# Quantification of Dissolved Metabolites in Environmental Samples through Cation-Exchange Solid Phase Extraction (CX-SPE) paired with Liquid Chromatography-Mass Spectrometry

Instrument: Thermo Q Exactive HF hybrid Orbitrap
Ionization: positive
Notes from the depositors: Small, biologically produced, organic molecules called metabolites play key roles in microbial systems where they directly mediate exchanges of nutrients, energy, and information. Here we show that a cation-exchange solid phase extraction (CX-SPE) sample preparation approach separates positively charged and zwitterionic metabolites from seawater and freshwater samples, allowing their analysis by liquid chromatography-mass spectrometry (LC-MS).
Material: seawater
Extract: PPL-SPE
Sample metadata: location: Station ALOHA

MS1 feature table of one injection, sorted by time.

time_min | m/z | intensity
1.65 | 224.186 | 4.8e4
1.65 | 284.186 | 4.7e4
1.65 | 299.197 | 4.2e4
1.67 | 402.270 | 1.9e5
1.67 | 207.159 | 1.5e5
1.67 | 173.081 | 1.3e5
1.67 | 315.111 | 1.3e5
1.67 | 211.133 | 1.1e5
1.67 | 219.123 | 1.1e5
1.67 | 163.075 | 1.0e5
1.67 | 570.280 | 9.4e4
1.67 | 191.107 | 5.8e4
1.67 | 295.211 | 5.5e4
1.67 | 438.212 | 5.0e4
1.68 | 608.386 | 1.9e5
1.68 | 234.134 | 1.3e5
1.68 | 239.128 | 1.2e5
1.68 | 236.149 | 9.8e4
1.68 | 257.057 | 9.0e4
1.68 | 300.181 | 8.7e4
1.68 | 281.159 | 7.4e4
1.68 | 216.123 | 6.8e4
1.68 | 265.144 | 6.8e4
1.68 | 446.296 | 6.7e4
1.68 | 213.112 | 6.6e4
1.68 | 199.097 | 6.5e4
1.68 | 115.076 | 6.3e4
1.68 | 258.170 | 5.9e4
1.68 | 227.164 | 5.7e4
1.68 | 135.081 | 5.4e4
1.68 | 264.181 | 5.3e4
1.68 | 282.170 | 4.9e4
1.68 | 188.128 | 4.7e4
1.68 | 311.197 | 4.5e4
1.68 | 131.086 | 4.3e4
1.68 | 147.117 | 4.3e4
1.70 | 244.191 | 1.2e5
1.70 | 153.091 | 1.0e5
1.70 | 150.128 | 9.3e4
1.70 | 353.207 | 8.2e4
1.70 | 339.192 | 7.6e4
1.70 | 171.102 | 6.9e4
1.70 | 380.207 | 6.7e4
1.70 | 408.201 | 5.8e4
1.70 | 267.144 | 5.4e4
1.70 | 296.243 | 5.3e4
1.70 | 327.192 | 4.9e4
1.70 | 235.133 | 4.6e4
1.70 | 372.166 | 4.6e4
1.70 | 159.081 | 4.4e4
1.70 | 162.128 | 4.2e4
1.70 | 287.197 | 3.9e4
1.70 | 396.238 | 3.7e4
1.72 | 226.180 | 2.0e5
1.72 | 284.170 | 1.3e5
1.72 | 149.060 | 1.2e5
1.72 | 144.138 | 9.3e4
1.72 | 107.071 | 8.1e4
1.72 | 366.191 | 7.6e4
1.72 | 286.165 | 7.5e4
1.72 | 221.118 | 6.7e4
1.72 | 272.150 | 6.6e4
1.72 | 338.196 | 6.5e4
1.72 | 169.122 | 6.0e4
1.72 | 421.234 | 5.8e4
1.72 | 180.160 | 5.6e4
1.72 | 258.134 | 5.0e4
1.72 | 323.197 | 3.7e4
1.73 | 416.249 | 1.5e5
1.73 | 365.207 | 1.5e5
1.73 | 526.253 | 1.1e5
1.73 | 356.207 | 1.1e5
1.73 | 340.176 | 9.9e4
1.73 | 368.207 | 9.3e4
1.73 | 193.122 | 8.7e4
1.73 | 395.218 | 8.1e4
1.73 | 279.087 | 8.0e4
1.73 | 381.202 | 7.5e4
1.73 | 241.144 | 7.2e4
1.73 | 397.233 | 7.2e4
1.73 | 367.186 | 6.9e4
1.73 | 205.122 | 6.6e4
1.73 | 379.223 | 6.5e4
1.73 | 151.112 | 6.5e4
1.73 | 341.207 | 6.3e4
1.73 | 393.203 | 6.0e4
1.73 | 351.180 | 6.0e4
1.73 | 251.128 | 5.8e4
1.73 | 310.165 | 5.8e4
1.73 | 315.191 | 5.8e4
1.73 | 412.233 | 5.7e4
1.73 | 269.138 | 5.6e4
1.73 | 256.155 | 5.5e4
1.73 | 123.117 | 5.4e4
1.73 | 202.108 | 5.3e4
1.73 | 282.191 | 5.3e4
1.73 | 407.218 | 5.2e4
1.73 | 357.202 | 5.0e4
1.73 | 302.244 | 4.7e4
1.73 | 319.154 | 4.6e4
